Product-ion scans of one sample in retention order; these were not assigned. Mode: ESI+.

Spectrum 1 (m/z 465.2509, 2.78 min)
BEGIN PEAKS
70.0649 : 7.5
98.9623 : 6.6
111.0431 : 9.8
161.0127 : 8.3
173.0094 : 6.8
182.1374 : 6.6
191.0788 : 9.3
199.0814 : 8.1
211.1314 : 7.6
212.1448 : 6.6
241.0036 : 9.5
244.8439 : 7.8
287.0970 : 7.6
303.1133 : 7.1
330.8880 : 6.8
339.0179 : 7.6
340.3751 : 11.2
341.7939 : 8.3
348.8987 : 8.6
350.8559 : 7.3
351.9500 : 10.7
352.8654 : 7.3
370.9009 : 8.5
376.1514 : 8.1
379.1062 : 15.6
386.8298 : 10.7
397.9588 : 8.5
405.4700 : 10.2
408.2239 : 8.5
408.8273 : 9.5
421.9287 : 8.6
434.4070 : 9.3
438.3105 : 10.5
454.8090 : 8.1
454.8939 : 10.8
465.2520 : 100.0
END PEAKS

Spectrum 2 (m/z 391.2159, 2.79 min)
BEGIN PEAKS
120.0722 : 7.1
149.0166 : 5.8
154.8947 : 7.1
167.0742 : 8.9
188.9635 : 6.5
194.1081 : 8.7
230.9456 : 7.4
234.0471 : 8.4
256.9655 : 6.3
268.9437 : 6.8
273.0785 : 7.8
278.8943 : 7.1
279.8624 : 8.9
294.0688 : 8.6
296.8055 : 6.1
313.0445 : 7.3
313.1079 : 6.1
320.9499 : 7.1
321.1282 : 6.5
329.0983 : 8.4
339.2267 : 6.0
346.1754 : 6.1
347.9069 : 8.4
349.9367 : 7.8
350.3873 : 8.7
354.8722 : 5.8
357.8666 : 6.0
368.6735 : 9.5
368.8587 : 4.8
376.8388 : 6.8
389.1582 : 10.0
389.2094 : 5.2
391.2184 : 100.0
END PEAKS

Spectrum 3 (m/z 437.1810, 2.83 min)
BEGIN PEAKS
98.9742 : 2.4
108.0125 : 2.8
129.0514 : 2.1
138.0154 : 2.4
143.0308 : 2.8
145.0468 : 1.9
154.0314 : 2.0
163.0267 : 2.1
194.1095 : 3.3
196.9362 : 2.0
229.0803 : 2.0
245.2209 : 1.9
251.0728 : 2.5
263.0201 : 1.9
267.0995 : 1.9
285.0200 : 4.5
290.8761 : 2.4
301.0897 : 2.1
302.0747 : 1.9
303.1122 : 3.2
321.2103 : 2.0
322.9891 : 1.9
342.3755 : 1.9
352.1031 : 2.0
363.2101 : 2.3
369.8859 : 1.9
371.8982 : 1.9
386.3482 : 1.9
389.2112 : 2.2
408.9963 : 1.9
415.0926 : 2.0
428.1779 : 2.4
434.7091 : 2.0
434.7347 : 2.1
435.2383 : 18.8
437.1801 : 100.0
END PEAKS

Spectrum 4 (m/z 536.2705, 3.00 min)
BEGIN PEAKS
94.0686 : 6.8
94.1265 : 6.7
104.0686 : 13.2
119.0776 : 8.1
121.8321 : 7.2
122.0775 : 64.7
123.0785 : 5.7
124.9848 : 6.4
135.0801 : 8.4
156.0412 : 8.8
197.2184 : 7.5
213.0792 : 5.9
225.8864 : 6.5
275.0753 : 6.8
278.9542 : 5.9
303.1152 : 7.1
317.0646 : 6.2
347.2242 : 7.9
367.8065 : 7.1
393.7969 : 8.5
412.8169 : 6.2
414.1200 : 6.1
415.1865 : 7.4
421.8183 : 5.8
422.3212 : 5.9
434.1702 : 9.1
435.1993 : 5.9
437.1801 : 100.0
438.1853 : 22.8
439.1963 : 9.6
441.1693 : 7.5
447.8200 : 5.8
454.2701 : 7.1
460.7920 : 7.8
506.8098 : 5.9
520.7582 : 6.7
END PEAKS

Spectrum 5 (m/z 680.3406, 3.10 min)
BEGIN PEAKS
168.9109 : 4.7
253.9934 : 5.9
258.1911 : 6.8
264.1316 : 5.0
269.2082 : 6.5
270.1691 : 6.2
299.2088 : 7.2
334.9442 : 5.1
339.2781 : 6.9
340.3530 : 8.2
341.2091 : 5.0
347.1685 : 5.4
348.0182 : 6.2
394.9866 : 5.6
421.0216 : 4.6
437.1762 : 100.0
438.1817 : 45.6
439.1884 : 6.7
440.1792 : 6.2
447.8116 : 7.1
456.2958 : 6.7
494.8687 : 6.0
497.7995 : 6.7
497.9550 : 5.8
498.8169 : 5.0
502.1251 : 5.1
512.1106 : 6.3
514.3063 : 6.2
537.6337 : 6.8
560.3377 : 7.1
569.7664 : 4.8
598.9434 : 6.3
613.8273 : 4.8
615.0607 : 4.8
638.0306 : 5.2
678.7264 : 6.4
END PEAKS

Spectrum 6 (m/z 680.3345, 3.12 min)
BEGIN PEAKS
185.0065 : 6.0
212.1042 : 6.0
270.1838 : 14.5
282.9641 : 5.5
289.1103 : 6.1
303.0752 : 6.4
306.2817 : 7.9
328.8348 : 6.0
387.9577 : 5.7
404.0406 : 5.5
410.8297 : 5.5
435.7808 : 5.7
436.0135 : 6.2
437.1795 : 100.0
437.8735 : 11.5
438.1842 : 24.4
439.1883 : 16.3
440.4172 : 6.1
447.8158 : 7.1
453.1342 : 7.2
454.1259 : 5.7
467.8510 : 6.4
468.0663 : 6.4
476.9131 : 6.6
501.9333 : 6.8
508.8594 : 5.7
518.1591 : 5.7
519.3240 : 6.8
525.7844 : 7.3
549.2418 : 5.8
559.0758 : 7.3
567.0997 : 5.8
589.0917 : 5.8
591.2336 : 7.8
617.3185 : 6.5
637.8195 : 7.1
END PEAKS

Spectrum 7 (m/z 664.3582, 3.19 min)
BEGIN PEAKS
133.0797 : 6.7
166.8916 : 7.6
218.9057 : 7.2
231.1272 : 6.2
244.1571 : 5.5
245.1056 : 7.3
245.1658 : 10.1
254.2313 : 6.1
258.2455 : 8.2
261.9077 : 6.2
276.1491 : 6.2
345.9680 : 5.9
408.4129 : 6.7
432.4923 : 6.9
435.8140 : 6.2
437.1801 : 100.0
438.1816 : 42.8
439.1892 : 12.5
440.1833 : 7.3
442.0058 : 7.9
453.1213 : 6.1
453.1564 : 6.2
480.9682 : 6.4
489.1623 : 6.7
490.1295 : 5.8
491.0816 : 6.9
511.2552 : 8.2
513.1650 : 7.2
528.0229 : 6.6
552.7269 : 6.4
554.6891 : 6.2
581.3786 : 6.2
591.0062 : 7.6
604.9103 : 6.4
618.9860 : 5.8
627.8412 : 5.3
END PEAKS

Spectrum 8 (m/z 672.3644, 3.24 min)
BEGIN PEAKS
106.0113 : 5.5
119.0863 : 4.6
256.1647 : 10.4
258.1769 : 100.0
259.1808 : 25.5
260.1419 : 7.7
260.1861 : 4.0
304.8448 : 5.5
306.9438 : 4.7
329.8751 : 5.3
437.1782 : 27.8
438.1828 : 9.3
439.1801 : 4.3
491.7615 : 4.7
577.6176 : 5.6
579.4271 : 4.5
627.0984 : 4.4
632.1273 : 4.7
END PEAKS

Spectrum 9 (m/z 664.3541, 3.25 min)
BEGIN PEAKS
233.1984 : 5.2
244.1673 : 12.9
245.1652 : 10.0
246.1669 : 6.8
247.1664 : 6.1
276.1359 : 4.3
303.0960 : 4.2
339.1901 : 4.6
437.1807 : 100.0
438.1847 : 16.3
439.1912 : 4.5
453.8800 : 4.2
505.7395 : 4.5
625.5842 : 4.4
END PEAKS

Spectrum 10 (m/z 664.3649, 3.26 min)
BEGIN PEAKS
102.9355 : 4.7
135.0801 : 4.6
145.0444 : 5.6
172.0657 : 4.6
200.8291 : 5.1
244.1560 : 4.5
245.1663 : 10.5
246.1349 : 4.5
246.9599 : 4.2
247.0819 : 5.0
251.1722 : 4.8
252.1222 : 5.9
256.1650 : 5.9
267.0865 : 4.1
270.1266 : 5.9
303.1203 : 5.9
363.9501 : 4.8
387.3503 : 4.5
423.1028 : 5.5
423.7990 : 4.8
435.7932 : 4.9
436.9033 : 6.1
437.1808 : 100.0
437.2944 : 4.4
437.9481 : 4.6
438.1843 : 39.7
442.0351 : 4.2
451.4367 : 6.7
455.3015 : 5.0
457.8446 : 6.4
474.4823 : 5.5
489.1386 : 4.4
577.0342 : 5.6
599.1724 : 5.3
607.3554 : 4.2
624.9024 : 4.7
END PEAKS

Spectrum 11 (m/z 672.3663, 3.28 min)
BEGIN PEAKS
82.9716 : 6.8
119.0820 : 5.9
161.1541 : 5.8
241.1983 : 5.2
241.3065 : 6.8
241.8665 : 7.2
244.1624 : 5.2
251.0458 : 4.8
251.1845 : 8.0
252.1033 : 7.5
253.0427 : 5.8
255.7122 : 4.8
256.1613 : 18.1
257.1663 : 5.6
258.1781 : 100.0
258.2280 : 6.0
259.1800 : 34.5
260.1641 : 15.3
268.9568 : 8.4
283.1181 : 5.9
356.1067 : 7.2
370.1807 : 5.1
432.9436 : 5.4
434.2245 : 6.7
437.1810 : 41.2
438.1780 : 12.5
441.2153 : 5.0
451.4113 : 5.5
453.1552 : 4.8
491.1346 : 6.9
497.9594 : 4.8
581.2394 : 6.0
588.0198 : 6.3
604.1714 : 10.0
619.7141 : 5.1
651.9659 : 6.4
END PEAKS

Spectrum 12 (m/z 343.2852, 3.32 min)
BEGIN PEAKS
119.0841 : 6.2
128.0495 : 6.5
157.0547 : 8.0
169.0144 : 8.5
183.1568 : 8.1
240.2240 : 14.7
241.2107 : 7.1
244.1611 : 100.0
245.1659 : 13.8
246.0756 : 6.5
246.1725 : 5.5
255.0539 : 6.2
263.8729 : 6.9
264.8890 : 7.6
282.1745 : 6.7
296.0619 : 8.9
297.8556 : 6.7
307.1845 : 6.9
313.1360 : 6.9
321.0498 : 8.3
331.2102 : 8.5
341.0547 : 8.3
341.3745 : 6.5
END PEAKS

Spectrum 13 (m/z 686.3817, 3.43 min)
BEGIN PEAKS
86.9226 : 4.6
196.0964 : 4.0
201.1254 : 5.0
254.3075 : 4.2
257.0571 : 4.4
270.1762 : 73.6
271.1770 : 11.2
272.1917 : 100.0
273.1957 : 31.5
274.1981 : 4.8
275.1248 : 4.2
315.1467 : 4.4
316.1580 : 4.1
437.1784 : 17.3
438.1830 : 8.7
449.4219 : 4.7
453.1382 : 7.6
503.1602 : 4.3
512.4034 : 4.3
547.4242 : 4.0
END PEAKS

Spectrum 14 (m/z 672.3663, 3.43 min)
BEGIN PEAKS
256.1605 : 16.3
257.1673 : 4.9
258.1764 : 100.0
259.1797 : 20.6
260.1537 : 4.2
260.2226 : 4.1
437.1813 : 14.7
END PEAKS

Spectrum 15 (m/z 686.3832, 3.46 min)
BEGIN PEAKS
270.1754 : 37.8
271.1800 : 11.7
272.1932 : 100.0
273.1981 : 22.6
437.1798 : 6.1
END PEAKS

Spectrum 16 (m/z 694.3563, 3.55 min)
BEGIN PEAKS
104.0207 : 5.0
135.0801 : 5.8
199.8207 : 5.9
231.2815 : 5.5
279.2068 : 4.9
284.1933 : 15.4
303.1121 : 8.7
311.2617 : 5.1
421.8551 : 4.0
422.2353 : 5.8
426.3102 : 4.6
430.3675 : 4.2
437.1818 : 100.0
438.1834 : 19.8
439.1862 : 10.2
453.1679 : 5.0
499.9466 : 5.1
516.1314 : 5.2
518.1342 : 4.2
519.0791 : 4.8
565.7450 : 6.3
569.9374 : 4.5
573.5304 : 4.6
622.6854 : 6.8
670.1311 : 4.4
END PEAKS

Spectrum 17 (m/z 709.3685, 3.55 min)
BEGIN PEAKS
119.0885 : 6.3
142.9998 : 6.0
165.1069 : 9.5
209.0831 : 8.0
213.0008 : 8.2
242.9169 : 8.5
261.8626 : 6.0
278.2532 : 8.2
296.1920 : 6.3
298.1751 : 6.5
307.3170 : 8.2
313.8902 : 10.0
314.8959 : 5.8
319.0487 : 8.7
331.2175 : 6.0
379.0713 : 7.0
401.1294 : 9.7
408.0389 : 7.2
427.0214 : 6.7
431.9627 : 6.2
436.1672 : 6.8
437.1797 : 100.0
438.1842 : 44.1
439.1960 : 11.4
453.1171 : 9.2
455.1614 : 6.3
455.6541 : 6.0
458.3430 : 7.2
548.7568 : 6.2
560.9850 : 6.2
607.3947 : 6.3
625.1064 : 6.3
627.6717 : 6.3
660.4904 : 8.7
691.7039 : 9.2
706.3743 : 7.8
END PEAKS

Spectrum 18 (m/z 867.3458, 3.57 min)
BEGIN PEAKS
97.0747 : 6.9
121.9441 : 5.0
251.7210 : 5.4
254.2059 : 5.1
275.0158 : 5.8
281.2759 : 4.9
331.6523 : 5.7
345.2170 : 5.0
424.5122 : 8.0
437.1487 : 5.1
437.1832 : 10.4
438.1823 : 6.1
448.2624 : 5.4
451.1975 : 5.0
453.1511 : 100.0
454.0680 : 4.9
454.1603 : 26.1
455.1499 : 21.6
456.1633 : 7.3
610.3904 : 4.9
670.3372 : 4.9
695.8610 : 5.3
751.3584 : 5.7
810.9787 : 5.8
END PEAKS

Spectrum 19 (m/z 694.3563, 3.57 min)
BEGIN PEAKS
185.0065 : 6.0
277.1256 : 6.3
277.1753 : 5.3
284.1906 : 14.7
285.0368 : 5.0
285.1787 : 6.7
303.1099 : 5.0
304.1086 : 5.9
319.9488 : 7.3
333.2926 : 6.3
345.9755 : 6.6
367.0969 : 5.3
368.7423 : 5.6
415.2005 : 4.6
419.2919 : 4.9
434.2407 : 5.6
437.1805 : 100.0
438.1834 : 30.0
439.1852 : 4.8
439.3570 : 5.5
440.1833 : 6.6
453.1664 : 6.6
513.4987 : 6.6
526.0673 : 7.4
552.9796 : 6.3
572.0728 : 5.7
590.8949 : 7.8
605.2188 : 4.9
651.0819 : 5.0
END PEAKS

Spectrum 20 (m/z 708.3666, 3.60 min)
BEGIN PEAKS
142.9856 : 5.4
173.0775 : 4.9
215.2433 : 4.7
218.8792 : 5.4
225.2586 : 6.0
233.0434 : 4.8
296.1707 : 5.3
300.8963 : 5.2
310.0585 : 4.4
312.3793 : 5.8
388.1028 : 4.8
391.2103 : 4.9
404.4567 : 5.0
428.9154 : 5.0
434.7884 : 5.4
436.9122 : 5.4
437.1805 : 100.0
438.1838 : 30.4
439.1880 : 11.7
453.1552 : 5.4
454.1763 : 6.3
499.1815 : 5.5
522.4855 : 7.4
528.2791 : 4.7
571.1259 : 5.3
594.7570 : 6.1
598.0768 : 8.4
605.5860 : 6.1
607.8754 : 4.9
615.0311 : 5.8
652.0522 : 5.2
655.5483 : 5.3
669.0393 : 6.0
675.0604 : 4.8
691.5259 : 5.0
702.0857 : 5.9
END PEAKS

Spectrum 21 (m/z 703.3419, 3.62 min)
BEGIN PEAKS
161.1112 : 5.9
199.0169 : 9.3
229.0742 : 5.1
261.0387 : 6.2
263.7921 : 4.8
274.1946 : 5.2
284.1985 : 6.6
287.1610 : 5.9
288.1893 : 15.2
288.2837 : 11.8
289.2660 : 5.2
290.1841 : 5.2
291.1375 : 5.2
291.1783 : 5.6
304.1062 : 5.9
352.6897 : 5.7
356.0016 : 7.3
381.9675 : 5.9
382.0842 : 4.9
382.9756 : 6.0
384.1021 : 8.5
407.0104 : 5.7
436.1839 : 4.8
437.1808 : 100.0
437.4317 : 5.9
438.0022 : 5.3
438.1858 : 15.5
439.1724 : 6.7
440.1833 : 5.2
455.7773 : 6.3
538.8850 : 6.8
546.6887 : 6.6
550.7681 : 5.1
577.0868 : 6.8
618.1891 : 6.8
645.1285 : 6.8
END PEAKS

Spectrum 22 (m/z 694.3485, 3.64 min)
BEGIN PEAKS
200.0909 : 4.8
239.0857 : 5.8
273.9738 : 6.5
277.1687 : 7.3
279.1204 : 5.5
284.1971 : 13.4
285.1948 : 4.7
293.0901 : 5.4
294.8474 : 5.2
300.1442 : 4.8
303.1133 : 5.5
310.1742 : 5.9
316.9937 : 7.5
329.1525 : 4.7
375.1562 : 4.8
385.9688 : 4.7
410.8459 : 5.6
413.4318 : 5.1
434.6888 : 6.3
437.1816 : 100.0
437.2694 : 6.2
438.1796 : 38.9
439.1897 : 15.1
455.1869 : 5.1
455.9430 : 7.5
489.1165 : 5.4
499.1281 : 6.7
521.1525 : 4.2
535.9045 : 6.2
542.1656 : 5.5
584.1989 : 6.4
594.4998 : 5.2
599.1334 : 6.7
640.3351 : 10.1
END PEAKS

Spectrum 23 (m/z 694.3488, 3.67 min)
BEGIN PEAKS
132.8801 : 6.7
186.0855 : 5.7
244.0877 : 7.2
257.1624 : 5.5
279.1370 : 6.3
280.0722 : 7.6
284.1929 : 11.5
319.0879 : 7.2
339.9162 : 7.3
364.9570 : 6.4
409.0768 : 7.0
432.3930 : 5.3
435.1785 : 8.0
437.0738 : 5.4
437.1807 : 100.0
438.1022 : 5.5
438.1814 : 31.7
439.1790 : 6.3
440.1750 : 5.4
448.9916 : 6.1
516.1359 : 5.1
521.1353 : 5.7
533.7734 : 8.2
540.2488 : 7.4
548.2953 : 6.7
548.4584 : 6.1
561.0399 : 5.4
570.0468 : 7.2
570.4317 : 8.5
622.6259 : 5.4
632.0923 : 6.4
648.0081 : 5.7
654.7028 : 6.4
659.0793 : 6.6
692.3897 : 5.5
END PEAKS

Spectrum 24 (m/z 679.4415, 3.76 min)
BEGIN PEAKS
99.9787 : 7.4
136.9603 : 6.8
168.9678 : 6.8
184.0710 : 7.3
185.8982 : 8.3
185.9986 : 8.3
205.0166 : 7.9
226.9375 : 6.9
242.9882 : 6.9
244.7847 : 6.4
256.8688 : 7.4
258.9912 : 7.1
264.1348 : 8.1
265.1320 : 7.3
268.1615 : 10.1
270.1765 : 100.0
307.7847 : 9.1
410.1805 : 6.8
437.1760 : 47.3
438.1876 : 13.7
439.1788 : 11.8
440.1833 : 7.1
453.1375 : 8.1
453.1508 : 6.8
453.1617 : 14.7
477.8394 : 7.4
496.7477 : 6.9
499.9333 : 8.3
502.2633 : 7.4
514.9384 : 9.5
547.4149 : 7.4
567.1518 : 8.3
581.0955 : 6.8
590.8223 : 7.4
596.1849 : 8.6
679.4346 : 42.7
END PEAKS

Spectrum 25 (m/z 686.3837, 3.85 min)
BEGIN PEAKS
270.1778 : 72.1
271.1805 : 15.9
272.1927 : 100.0
273.1972 : 22.6
274.1967 : 4.1
END PEAKS

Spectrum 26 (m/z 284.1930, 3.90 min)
BEGIN PEAKS
78.0188 : 6.4
93.0176 : 6.4
105.0218 : 7.9
119.0776 : 11.7
120.0439 : 8.6
125.0004 : 8.1
136.0256 : 14.7
138.0291 : 8.1
141.0194 : 7.0
149.0291 : 8.3
158.0426 : 11.3
159.0606 : 29.3
160.0675 : 11.0
161.0632 : 6.7
162.0650 : 7.6
169.0428 : 6.5
171.1479 : 7.2
172.0696 : 30.1
173.0278 : 7.0
173.0798 : 10.6
183.0975 : 7.4
183.2053 : 6.8
184.0712 : 23.6
185.0336 : 6.5
198.0856 : 16.1
200.0909 : 6.4
212.0942 : 11.1
216.0689 : 7.0
217.0809 : 7.4
240.2164 : 7.1
244.1639 : 11.0
245.7260 : 8.3
261.0838 : 10.8
262.7361 : 6.5
269.9206 : 7.0
284.1923 : 100.0
END PEAKS

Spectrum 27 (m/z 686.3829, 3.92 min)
BEGIN PEAKS
270.1772 : 69.1
271.1800 : 13.7
272.1925 : 100.0
273.1951 : 24.4
274.1983 : 4.1
END PEAKS

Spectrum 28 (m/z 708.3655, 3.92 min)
BEGIN PEAKS
296.1960 : 4.8
298.2084 : 12.7
299.2199 : 6.1
437.1808 : 100.0
438.1830 : 36.4
439.1901 : 11.4
END PEAKS

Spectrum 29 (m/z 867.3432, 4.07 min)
BEGIN PEAKS
155.0582 : 7.8
190.9220 : 9.1
254.0917 : 13.4
312.2457 : 7.4
320.3583 : 10.3
322.2562 : 9.5
397.8000 : 7.4
437.1849 : 7.0
447.1253 : 9.7
451.1783 : 7.8
453.1541 : 100.0
454.1592 : 21.4
454.5399 : 6.4
454.8684 : 10.3
455.1601 : 20.4
456.1669 : 5.1
457.6956 : 7.4
471.1716 : 8.6
562.0775 : 9.5
568.1238 : 7.8
580.0884 : 8.2
618.1198 : 8.4
646.0135 : 8.6
654.0511 : 7.8
681.6955 : 9.5
690.2651 : 9.9
695.3518 : 7.4
745.3151 : 11.3
761.8583 : 7.8
806.3039 : 9.1
845.3185 : 8.0
END PEAKS

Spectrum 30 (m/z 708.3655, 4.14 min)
BEGIN PEAKS
227.7537 : 6.9
234.1598 : 4.5
289.1916 : 5.1
290.1909 : 5.1
296.1783 : 5.3
297.1896 : 5.6
298.2078 : 21.1
298.7975 : 4.5
299.2267 : 7.4
299.3241 : 4.9
314.9842 : 5.3
337.2977 : 5.1
346.1495 : 4.6
370.8894 : 5.0
428.6969 : 5.3
436.4333 : 5.0
437.0280 : 4.6
437.1798 : 100.0
437.3943 : 5.3
438.1758 : 35.2
439.1992 : 6.9
526.7660 : 5.0
549.2604 : 5.3
550.6933 : 4.6
557.9658 : 4.6
601.3032 : 5.3
605.7869 : 6.3
607.6448 : 6.8
610.3265 : 5.3
613.7485 : 4.8
614.2071 : 5.3
617.7240 : 4.8
633.7046 : 5.6
652.6622 : 4.8
687.0009 : 4.9
688.7183 : 6.0
END PEAKS

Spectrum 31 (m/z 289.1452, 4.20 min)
BEGIN PEAKS
80.0892 : 21.9
98.0911 : 17.0
107.0652 : 20.7
107.0815 : 17.4
112.0037 : 18.5
135.0737 : 20.0
139.0341 : 18.1
140.9533 : 17.4
144.0403 : 32.2
158.0503 : 18.5
159.0620 : 73.7
160.0659 : 19.3
162.0561 : 19.3
172.0689 : 22.6
173.0801 : 17.0
178.0483 : 20.4
178.0802 : 20.0
186.0914 : 48.2
202.0211 : 23.3
214.1031 : 27.8
227.0733 : 18.9
233.0837 : 64.8
233.1194 : 19.6
234.0441 : 17.0
236.0761 : 25.9
241.0593 : 17.0
245.0834 : 20.0
245.3112 : 21.5
249.7419 : 18.1
253.9045 : 17.4
254.1022 : 21.1
260.9133 : 19.6
268.0990 : 17.4
270.1776 : 18.9
287.2124 : 100.0
289.1456 : 87.8
END PEAKS

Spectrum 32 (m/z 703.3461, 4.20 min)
BEGIN PEAKS
259.0521 : 7.5
286.2094 : 5.4
288.1895 : 15.4
289.1937 : 9.2
291.1783 : 7.6
349.0103 : 7.4
362.2473 : 5.5
379.6683 : 5.5
394.3540 : 5.4
395.1686 : 4.9
416.9559 : 5.0
432.2026 : 5.3
435.1785 : 4.6
437.1791 : 100.0
437.4650 : 5.4
438.1853 : 13.7
438.9190 : 4.7
439.1892 : 13.5
452.8883 : 6.1
487.7618 : 7.5
510.8503 : 4.6
561.7519 : 5.8
562.3984 : 6.7
566.7727 : 6.6
571.1973 : 6.2
608.2141 : 6.2
641.4385 : 6.8
644.0927 : 6.8
END PEAKS

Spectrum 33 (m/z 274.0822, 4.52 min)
BEGIN PEAKS
125.9859 : 4.2
139.1306 : 7.3
150.1509 : 4.4
169.0403 : 4.8
186.0801 : 4.8
215.9856 : 4.3
216.9324 : 10.0
223.0031 : 4.5
234.0836 : 5.3
234.9443 : 7.5
245.0277 : 4.5
254.9236 : 6.0
256.7859 : 5.1
257.9622 : 4.1
260.9069 : 4.7
262.8974 : 4.1
266.1116 : 4.1
268.9698 : 5.0
272.1946 : 100.0
272.2862 : 31.9
274.0836 : 6.2
END PEAKS

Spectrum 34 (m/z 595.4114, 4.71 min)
BEGIN PEAKS
90.0567 : 5.3
91.9744 : 6.0
133.0637 : 7.6
172.0664 : 7.2
173.0761 : 5.2
177.1651 : 5.3
199.0927 : 5.7
215.0739 : 7.1
215.1236 : 7.1
226.2245 : 7.6
272.1748 : 5.6
274.8178 : 5.2
296.1920 : 12.8
297.9690 : 5.5
298.2080 : 100.0
299.2143 : 33.5
300.2147 : 6.7
301.1107 : 5.1
301.1518 : 4.8
323.8015 : 4.9
326.1192 : 5.1
382.7848 : 6.4
451.2112 : 6.6
481.7760 : 4.8
482.8294 : 5.3
484.7950 : 4.9
495.6748 : 5.9
495.7723 : 8.2
511.7548 : 4.8
519.5689 : 5.9
524.8173 : 8.2
543.7516 : 7.2
549.9930 : 5.5
593.3066 : 6.1
END PEAKS

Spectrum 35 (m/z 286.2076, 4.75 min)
BEGIN PEAKS
100.9202 : 7.2
111.9658 : 4.9
121.8804 : 4.1
130.0595 : 3.8
133.0040 : 3.9
145.0564 : 4.3
157.0996 : 4.5
159.0626 : 23.0
168.0736 : 4.1
171.0490 : 3.7
172.0704 : 13.9
173.0793 : 9.3
174.0765 : 4.7
182.0890 : 7.2
184.0690 : 4.5
185.0772 : 7.8
186.0866 : 5.5
193.0896 : 4.2
198.0803 : 6.9
199.0971 : 6.7
200.0948 : 3.9
202.7771 : 4.8
210.1868 : 4.4
212.0956 : 5.0
233.0855 : 5.1
244.9218 : 7.7
245.9257 : 3.8
251.0962 : 4.1
261.9062 : 4.5
262.9232 : 5.0
263.9035 : 4.1
269.9140 : 7.9
277.1256 : 3.6
283.2085 : 3.8
284.1932 : 31.8
286.2054 : 100.0
END PEAKS

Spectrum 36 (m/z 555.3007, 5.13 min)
BEGIN PEAKS
177.0272 : 7.1
233.0820 : 10.3
289.1444 : 100.0
290.1471 : 23.7
437.1595 : 7.0
546.0560 : 4.5
END PEAKS

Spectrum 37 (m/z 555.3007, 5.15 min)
BEGIN PEAKS
233.0819 : 10.8
289.1447 : 100.0
290.1479 : 16.9
307.1549 : 4.6
END PEAKS

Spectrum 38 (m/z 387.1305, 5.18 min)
BEGIN PEAKS
53.9003 : 6.8
55.0417 : 6.3
90.8706 : 7.6
116.0029 : 9.2
122.0773 : 22.9
151.1427 : 7.3
177.0141 : 8.3
232.9249 : 6.6
233.0859 : 5.3
248.9342 : 6.4
254.8600 : 7.0
256.9199 : 8.1
267.1743 : 6.6
271.9188 : 6.8
288.8769 : 6.4
289.0401 : 8.6
289.1436 : 100.0
290.1501 : 11.2
290.8861 : 6.6
291.1885 : 6.8
306.8427 : 8.0
307.1547 : 11.7
325.1926 : 7.0
333.8269 : 5.9
356.0504 : 6.4
361.8156 : 8.5
361.8686 : 9.5
364.9076 : 6.1
367.9172 : 8.0
385.2298 : 5.9
387.1310 : 6.8
END PEAKS

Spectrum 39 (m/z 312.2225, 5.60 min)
BEGIN PEAKS
102.9133 : 7.4
107.0744 : 9.2
117.8904 : 8.0
133.0958 : 9.4
154.0734 : 9.7
158.0521 : 9.4
159.0641 : 50.1
160.0679 : 14.0
167.8933 : 9.9
172.0682 : 40.7
173.0689 : 10.1
186.0884 : 11.2
186.1181 : 7.8
188.0863 : 8.1
198.0751 : 14.7
199.0983 : 14.2
201.9137 : 9.0
206.8902 : 7.6
210.0768 : 7.6
210.9724 : 8.3
215.1031 : 9.9
224.0922 : 11.3
225.9342 : 13.3
231.2300 : 9.7
256.9837 : 8.7
260.9146 : 17.7
274.8904 : 7.6
276.7348 : 11.5
276.9169 : 10.8
277.8815 : 8.3
299.3206 : 8.9
299.8927 : 8.7
308.9206 : 8.9
309.9113 : 8.9
310.2103 : 20.5
312.2225 : 100.0
END PEAKS

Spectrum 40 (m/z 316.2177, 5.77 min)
BEGIN PEAKS
84.0338 : 5.0
101.8581 : 4.4
116.9673 : 4.5
140.1062 : 5.0
144.0408 : 6.6
150.1802 : 5.7
158.0614 : 7.2
159.0619 : 22.8
162.0532 : 9.6
172.0719 : 5.4
173.0725 : 4.5
175.0521 : 5.4
177.1571 : 4.9
186.0863 : 15.5
196.9921 : 6.2
200.1049 : 4.5
210.9059 : 4.9
214.1147 : 14.7
218.9234 : 4.7
226.8685 : 4.5
252.0053 : 5.0
254.8727 : 4.3
260.2483 : 4.2
266.0240 : 4.4
270.2817 : 4.2
275.9474 : 6.2
287.9035 : 6.5
296.3393 : 4.6
299.8994 : 4.5
314.2323 : 5.1
316.2162 : 100.0
END PEAKS

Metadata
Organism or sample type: Pseudomonas aeruginosa and Staphylococcus aureus
Mass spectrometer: maXis
Preparation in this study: Ethyl acetate extraction of cultures; LC-MS on a maXis qTOF instrument.
Run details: genotype: agrC mutant (S. aureus); treatment: co-culture; extract: ethyl acetate
Project: Extractions of P. aeruginosa CF and S. aureus JE2 interactions
